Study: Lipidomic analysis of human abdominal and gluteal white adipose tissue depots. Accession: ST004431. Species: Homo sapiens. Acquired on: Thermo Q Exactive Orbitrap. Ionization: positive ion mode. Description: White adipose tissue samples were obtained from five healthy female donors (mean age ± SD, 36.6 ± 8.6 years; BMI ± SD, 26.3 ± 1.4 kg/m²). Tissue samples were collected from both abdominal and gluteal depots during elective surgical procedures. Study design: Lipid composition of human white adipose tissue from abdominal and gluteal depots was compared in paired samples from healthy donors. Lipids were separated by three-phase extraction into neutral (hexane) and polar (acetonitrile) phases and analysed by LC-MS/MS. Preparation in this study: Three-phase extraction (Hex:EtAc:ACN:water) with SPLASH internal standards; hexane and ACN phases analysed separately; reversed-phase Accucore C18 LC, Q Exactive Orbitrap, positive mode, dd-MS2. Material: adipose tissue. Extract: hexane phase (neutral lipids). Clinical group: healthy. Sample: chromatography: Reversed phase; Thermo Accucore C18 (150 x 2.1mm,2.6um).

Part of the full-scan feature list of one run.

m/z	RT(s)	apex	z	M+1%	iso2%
801.6819	989	1.8e5	-	-	-
910.8046	989	1.8e5	-	-	-
805.6318	989	1.6e5	-	-	-
304.1546	989	1.3e5	-	-	-
502.4111	989	1.3e5	-	-	-
956.7918	991	2.3e5	-	-	-
642.6044	991	2.1e5	-	-	-
928.7984	991	1.8e5	-	-	-
311.9296	991	1.7e5	-	-	-
493.1232	991	1.6e5	-	-	-
857.7143	991	1.5e5	-	-	-
843.6477	994	1.4e6	1	55	-
423.1996	994	4.2e5	-	-	-
859.6221	994	3.5e5	1	63	-
855.7451	994	3.1e5	-	-	-
762.6036	994	2.3e5	-	-	-
523.4727	994	1.8e5	-	-	-
283.1755	994	1.2e5	-	-	-
656.6320	997	7.4e5	1	40	-
439.3150	997	1.4e5	-	-	-
461.3280	997	1.3e5	-	-	-
655.3368	997	1.2e5	-	-	-
358.1508	997	1.2e5	-	-	-
832.7024	999	5.5e5	1	48	-
844.7340	999	5.4e5	-	-	-
806.6868	999	4.1e5	-	-	-
930.8170	999	2.3e5	-	-	-
858.6674	999	1.9e5	-	-	-
259.1329	999	1.6e5	-	-	-
837.6601	999	1.5e5	-	-	-
527.4346	999	1.2e5	-	-	-
916.7401	1002	1.7e6	1	61	-
833.6060	1002	9.2e5	1	52	-
921.6949	1002	7.6e5	1	60	-
895.6801	1002	6.9e5	-	-	-
876.7652	1002	6.8e5	1	66	-
885.6374	1002	5.9e5	1	64	68
902.7806	1002	4.9e5	1	60	-
911.6523	1002	2.0e5	-	-	-
379.2529	1002	1.2e5	-	-	-
881.7197	1005	5.2e5	-	-	-
352.8981	1005	4.1e5	-	-	-
907.7357	1005	3.4e5	1	78	-
966.7544	1005	2.9e5	-	-	-
515.8929	1005	2.5e5	-	-	-
937.6675	1005	2.0e5	-	-	-
624.8486	1005	1.9e5	-	-	-
583.8803	1005	1.8e5	-	-	-
302.1445	1005	1.3e5	-	-	-
745.5749	1008	4.4e5	1	44	-
474.3795	1008	1.5e5	-	-	-
275.2583	1008	1.2e5	-	-	-
703.5853	1010	1.6e6	1	44	13
362.9269	1010	8.1e5	-	-	-
797.6067	1010	3.9e5	1	68	-
488.8736	1010	3.3e5	-	-	-
540.4697	1010	2.8e5	-	-	-
719.5593	1010	2.8e5	-	-	-
651.8678	1010	1.3e5	-	-	-
536.4383	1013	1.1e6	1	38	-
430.9147	1013	9.4e5	-	-	-
650.6452	1013	9.2e5	1	48	-
327.0785	1013	8.4e5	-	-	-
327.0086	1013	8.0e5	-	-	-
329.0056	1013	7.7e5	-	-	-
732.6165	1013	6.8e5	-	-	-
771.5909	1013	6.3e5	1	56	-
672.6273	1013	6.0e5	-	-	-
420.8858	1013	4.9e5	-	-	-
447.9049	1013	3.8e5	-	-	-
566.8900	1013	3.6e5	-	-	-
294.9394	1013	3.2e5	-	-	-
379.9173	1013	3.1e5	-	-	-
855.7040	1013	2.8e5	-	-	-
331.0026	1013	2.4e5	-	-	-
845.7210	1013	2.0e5	-	-	-
270.9781	1013	1.9e5	-	-	-
505.8645	1013	1.7e5	-	-	-
439.1511	1013	1.7e5	-	-	-
351.0993	1013	1.3e5	-	-	-
279.1596	1016	8.7e5	-	-	-
313.1439	1016	8.6e5	1	25	-
369.1257	1016	5.2e5	-	-	-
831.6478	1016	2.4e5	-	-	-
437.8761	1016	2.4e5	-	-	-
692.8353	1016	1.4e5	-	-	-
256.9623	1016	1.4e5	-	-	-
415.2730	1016	1.2e5	-	-	-
273.2621	1016	1.2e5	-	-	-
940.7966	1018	4.3e5	1	71	-
830.6847	1018	2.1e5	-	-	-
593.4430	1018	1.8e5	-	-	-
490.8699	1018	1.4e5	-	-	-
685.4364	1018	1.3e5	-	-	-
890.7252	1021	1.7e6	1	64	-
913.6676	1021	1.6e6	1	58	-
807.6484	1021	1.4e6	1	52	15
312.3629	1021	5.1e5	-	-	-
885.6941	1021	5.0e5	1	56	-
896.6839	1021	4.3e5	-	-	-
823.6233	1021	2.6e5	-	-	-
556.8610	1021	2.6e5	-	-	-
914.7290	1021	2.3e5	-	-	-
702.8648	1021	1.5e5	-	-	-
312.3264	1021	1.3e5	-	-	-
887.6535	1024	1.2e6	1	63	-
947.7101	1024	9.3e5	1	68	27
940.7408	1024	4.4e5	-	-	-
882.7221	1024	4.2e5	-	-	-
947.8437	1024	1.8e5	-	-	-
848.2924	1024	1.3e5	-	-	-
251.0006	1027	1.6e5	-	-	-
273.1852	1027	1.4e5	-	-	-
937.7255	1029	1.1e6	1	66	35
844.7075	1029	8.2e5	1	58	27
908.7909	1029	6.3e5	1	60	-
833.6639	1029	5.7e5	1	55	-
856.6998	1029	3.6e5	1	43	-
850.7502	1032	5.9e5	1	69	-
882.7758	1032	2.3e5	-	-	-
857.7619	1032	2.3e5	-	-	-
277.1288	1032	1.9e5	-	-	-
502.3748	1032	1.6e5	-	-	-
268.2121	1032	1.4e5	-	-	-
829.7123	1035	1.4e6	-	-	-
942.8102	1035	8.3e5	1	85	-
810.7162	1035	5.0e5	1	61	-
852.7078	1035	4.4e5	-	-	-
878.7236	1035	3.7e5	-	-	-
768.6980	1037	1.3e6	-	-	-
826.6911	1037	9.5e5	1	64	-
828.5944	1037	5.5e5	1	58	-
879.5903	1037	3.7e5	-	-	-
801.5757	1037	3.4e5	-	-	-
403.2334	1037	2.9e5	-	-	-
729.5203	1037	2.0e5	-	-	-
483.4094	1037	1.9e5	-	-	-
808.7033	1040	1.5e6	1	45	-
738.6070	1040	1.5e6	-	-	-
863.6342	1040	1.3e6	-	-	-
549.4889	1040	9.0e5	1	36	-
790.5946	1040	7.6e5	-	-	-
880.6280	1040	4.3e5	-	-	-
948.7763	1040	2.9e5	-	-	-
460.3642	1040	1.7e5	-	-	-
495.4422	1043	1.7e6	1	39	-
465.3946	1043	1.2e6	1	36	-
782.6866	1043	8.6e5	1	38	-
854.6096	1043	5.1e5	1	58	-
827.5900	1043	4.5e5	-	-	-
601.5203	1043	4.4e5	-	-	-
905.6072	1043	3.0e5	-	-	-
764.7345	1045	1.6e6	-	-	-
439.3789	1045	1.4e6	1	35	-
547.4729	1045	1.2e6	1	34	-
930.8127	1045	1.1e6	1	53	-
880.7386	1045	1.0e6	-	-	-
934.8069	1045	5.7e5	1	67	33
545.4582	1045	4.6e5	-	-	-
822.7540	1045	3.4e5	-	-	-
973.5964	1045	3.1e5	-	-	-
935.7654	1045	2.8e5	-	-	-
584.4745	1045	2.0e5	-	-	-
889.6506	1048	1.6e6	-	-	-
491.4105	1048	1.2e6	1	24	-
575.5047	1048	9.1e5	1	53	-
523.4729	1048	6.5e5	-	-	-
599.5045	1048	5.1e5	-	-	-
817.4546	1048	2.9e5	-	-	-
747.6512	1048	2.8e5	-	-	-
936.7670	1048	2.8e5	-	-	-
365.1062	1048	2.5e5	-	-	-
263.2372	1048	2.3e5	-	-	-
968.8244	1048	2.1e5	-	-	-
816.6060	1051	8.8e5	-	-	-
799.6827	1051	8.0e5	-	-	-
932.8296	1051	7.6e5	1	63	-
852.7643	1051	5.1e5	1	68	-
816.5826	1051	4.3e5	-	-	-
816.5640	1051	3.5e5	-	-	-
795.7106	1051	3.4e5	-	-	-
618.3494	1051	2.9e5	-	-	-
968.7718	1053	1.7e6	1	81	-
906.6429	1053	4.1e5	-	-	-
858.7176	1056	5.7e5	-	-	-
578.5231	1056	3.8e5	-	-	-
908.7508	1056	3.8e5	-	-	-
879.6223	1056	3.6e5	-	-	-
881.6282	1056	3.2e5	-	-	-
1025.6243	1056	3.1e5	-	-	-
926.7182	1056	1.8e5	-	-	-
724.6136	1056	1.6e5	-	-	-
863.6917	1058	1.2e6	1	85	33
909.7507	1058	9.2e5	-	-	-
517.4280	1058	7.1e5	1	31	-
907.8161	1058	6.7e5	-	-	-
859.6797	1058	5.1e5	-	-	-
847.7473	1058	5.1e5	-	-	-
957.6386	1058	4.4e5	-	-	-
904.7414	1058	4.2e5	1	66	-
774.6653	1058	4.2e5	-	-	-
332.3315	1058	3.4e5	-	-	-
304.1547	1058	1.7e5	-	-	-
907.6422	1061	3.3e5	-	-	-
685.4932	1061	2.6e5	-	-	-
271.2271	1061	1.8e5	-	-	-
700.2561	1061	1.7e5	-	-	-
860.7338	1064	1.7e6	1	46	-
868.6516	1064	1.0e6	-	-	-
1157.3514	1064	5.3e5	-	-	-
942.6854	1064	4.3e5	-	-	-
932.6550	1064	3.7e5	-	-	-
852.7165	1064	3.1e5	-	-	-
403.2333	1064	2.3e5	-	-	-
313.2372	1064	1.9e5	-	-	-
674.4110	1064	1.8e5	-	-	-
328.0820	1064	1.6e5	-	-	-
293.1960	1064	1.5e5	-	-	-
878.7799	1066	1.5e6	1	58	-
913.7668	1066	1.1e6	-	-	-
597.4882	1066	3.9e5	-	-	-
773.6666	1066	3.8e5	-	-	-
291.2534	1066	2.4e5	-	-	-
686.2023	1066	2.1e5	-	-	-
341.3055	1066	2.1e5	-	-	-
288.9222	1066	2.0e5	-	-	-
825.7001	1069	5.3e5	-	-	-
842.8320	1069	4.6e5	1	77	-
774.7311	1069	4.2e5	-	-	-
551.5040	1069	2.6e5	-	-	-
354.2854	1069	2.5e5	-	-	-
983.6536	1069	2.5e5	-	-	-
1035.6869	1069	2.4e5	-	-	-
314.1472	1069	1.8e5	-	-	-
895.8266	1071	1.1e6	-	-	-
861.6401	1071	1.0e6	1	50	-
913.6684	1071	9.2e5	1	65	-
748.7177	1071	4.6e5	-	-	-
877.7236	1071	3.8e5	1	73	-
408.3687	1071	2.8e5	-	-	-
610.5410	1071	2.6e5	-	-	-
527.4352	1071	1.9e5	-	-	-
773.6056	1074	4.7e5	1	75	-
860.6837	1074	2.9e5	-	-	-
957.6707	1074	2.2e5	-	-	-
384.2081	1074	2.1e5	-	-	-
502.3751	1074	1.8e5	-	-	-
965.7015	1077	7.6e5	1	70	109
634.8769	1077	2.1e5	-	-	-
825.6387	1079	1.0e6	1	56	-
747.5913	1079	3.7e5	-	-	-
966.8126	1079	3.2e5	-	-	-
852.6548	1079	2.7e5	-	-	-
903.8182	1079	2.7e5	-	-	-
984.6874	1079	2.0e5	-	-	-
280.1630	1079	1.8e5	-	-	-
530.4065	1079	1.3e5	-	-	-
799.6253	1082	9.5e5	1	47	19
946.8392	1082	9.0e5	1	71	-
776.7526	1082	8.4e5	1	41	-
885.6944	1082	6.3e5	1	43	-
420.8859	1082	2.8e5	-	-	-
481.4260	1082	2.2e5	-	-	-
994.7855	1085	1.2e6	1	73	-
362.9267	1085	7.2e5	-	-	-
413.2670	1085	6.7e5	-	-	-
939.7404	1085	5.7e5	1	70	-
975.7421	1085	3.6e5	1	54	-
958.6747	1085	3.5e5	-	-	-
447.9047	1085	2.8e5	-	-	-
923.8488	1085	2.7e5	-	-	-
750.7363	1085	2.7e5	-	-	-
685.2032	1085	2.5e5	-	-	-
352.8979	1085	2.5e5	-	-	-
903.7272	1085	2.1e5	-	-	-
488.8734	1085	1.9e5	-	-	-
343.1318	1085	1.8e5	-	-	-
624.8480	1085	1.7e5	-	-	-
372.3203	1085	1.7e5	-	-	-
556.8606	1085	1.5e5	-	-	-
913.7250	1087	6.2e5	1	68	-
859.7219	1087	5.7e5	-	-	-
895.6852	1087	4.5e5	-	-	-
851.6549	1087	4.4e5	-	-	-
273.1677	1087	3.6e5	-	-	-
474.3073	1087	3.2e5	-	-	-
548.5049	1087	2.8e5	-	-	-
436.3431	1087	2.7e5	-	-	-
451.2309	1087	2.6e5	-	-	-
969.7038	1087	2.1e5	-	-	-
910.7471	1090	1.3e6	1	67	-
945.8296	1090	1.1e6	-	-	-
939.6865	1090	8.7e5	1	56	-
802.7666	1090	8.1e5	1	51	-
837.6874	1090	5.5e5	-	-	-
973.7244	1090	4.8e5	-	-	-
935.7847	1090	3.3e5	-	-	-
396.3673	1090	2.4e5	-	-	-
887.7103	1093	1.2e6	1	59	-
941.6943	1093	1.2e6	1	68	31
951.7395	1093	1.1e6	1	63	37
950.7945	1093	5.9e5	-	-	-
908.8288	1093	4.5e5	-	-	-
873.7423	1093	4.4e5	-	-	-
646.3803	1093	3.8e5	-	-	-
885.7754	1093	3.4e5	-	-	-
600.5207	1093	2.4e5	-	-	-
932.7723	1095	1.3e6	1	63	-
885.7349	1095	1.2e6	-	-	-
884.7304	1095	1.1e6	-	-	-
938.7838	1095	6.2e5	-	-	-
849.7739	1095	4.9e5	-	-	-
1069.3539	1098	1.6e6	1	85	-
775.6847	1098	7.7e5	-	-	-
362.2258	1098	6.3e5	-	-	-
328.2486	1098	3.1e5	-	-	-
792.8286	1100	1.1e6	-	-	-
395.3640	1103	1.3e6	-	-	-
618.3496	1106	3.6e5	-	-	-
817.9708	1108	9.0e5	-	-	-
996.8008	1108	7.8e5	-	-	-
447.2792	1108	4.6e5	-	-	-
545.4578	1113	1.1e6	1	47	-
828.7199	1113	1.1e6	1	65	-
263.2373	1113	3.8e5	-	-	-
849.7573	1116	7.0e5	-	-	-
599.5032	1119	1.6e6	1	42	-
761.6041	1119	8.0e5	-	-	-
587.5542	1121	1.2e6	-	-	-
396.3669	1121	4.1e5	-	-	-
827.7098	1124	1.2e6	-	-	-
663.4561	1124	7.3e5	-	-	-
311.2218	1124	4.2e5	-	-	-
917.8016	1127	6.7e5	-	-	-
368.4259	1127	4.5e5	-	-	-
571.4723	1127	4.2e5	-	-	-
680.4779	1127	4.0e5	-	-	-
614.4864	1127	3.8e5	-	-	-
496.4210	1127	3.0e5	-	-	-
879.7437	1129	1.1e6	-	-	-
304.3003	1132	1.2e6	-	-	-
752.6736	1132	1.0e6	-	-	-
802.7650	1132	8.6e5	-	-	-
597.4879	1132	8.4e5	-	-	-
906.8105	1132	7.2e5	-	-	-
922.8356	1132	5.9e5	-	-	-
420.3325	1132	4.3e5	-	-	-
261.2215	1132	4.0e5	-	-	-
355.2846	1132	3.5e5	-	-	-
286.2381	1132	3.1e5	-	-	-
646.3781	1132	3.1e5	-	-	-
876.7548	1134	4.6e5	-	-	-
544.4579	1134	3.8e5	-	-	-
638.5751	1134	3.7e5	-	-	-
332.3313	1134	3.5e5	-	-	-
628.5515	1137	5.6e5	-	-	-
481.4252	1137	4.2e5	-	-	-
517.4301	1137	3.2e5	-	-	-
556.4442	1137	2.7e5	-	-	-
313.2739	1140	5.2e5	-	-	-
507.4418	1140	4.5e5	-	-	-
815.7113	1140	4.0e5	-	-	-
283.2634	1140	2.0e5	-	-	-
535.4734	1142	7.0e5	-	-	-
279.1596	1142	6.1e5	-	-	-
259.1542	1142	4.3e5	-	-	-
327.3821	1142	3.6e5	-	-	-
853.6671	1145	9.8e5	-	-	-
383.2047	1145	3.0e5	-	-	-
380.3379	1145	2.5e5	-	-	-
946.8391	1147	1.1e6	-	-	-
827.6562	1147	9.5e5	1	62	-
561.4883	1147	5.4e5	-	-	-
313.1438	1147	4.1e5	-	-	-
329.0056	1147	3.8e5	-	-	-
418.2442	1150	1.3e6	-	-	-
879.6855	1150	1.1e6	1	71	-
509.4580	1150	8.2e5	-	-	-
931.7041	1150	5.2e5	-	-	-
468.3909	1150	4.2e5	-	-	-
251.2008	1150	3.6e5	-	-	-
998.8150	1153	1.7e6	1	80	-
778.7686	1153	1.3e6	-	-	-
446.2757	1153	1.2e6	-	-	-
995.7285	1153	1.1e6	-	-	-
452.3228	1153	7.9e5	-	-	-
438.3799	1153	6.0e5	-	-	-
297.2427	1153	4.9e5	-	-	-
269.2115	1153	4.6e5	-	-	-
293.2115	1153	3.4e5	-	-	-
894.8080	1155	9.1e5	-	-	-
371.3160	1155	5.2e5	-	-	-
684.4884	1158	4.5e5	-	-	-
803.7117	1166	1.5e6	-	-	-
855.7398	1168	1.6e6	-	-	-
854.7170	1171	1.1e6	-	-	-
846.9120	1171	8.9e5	-	-	-
815.6538	1174	1.0e6	-	-	-
919.7159	1176	1.7e6	-	-	-
953.7570	1184	1.1e6	-	-	-
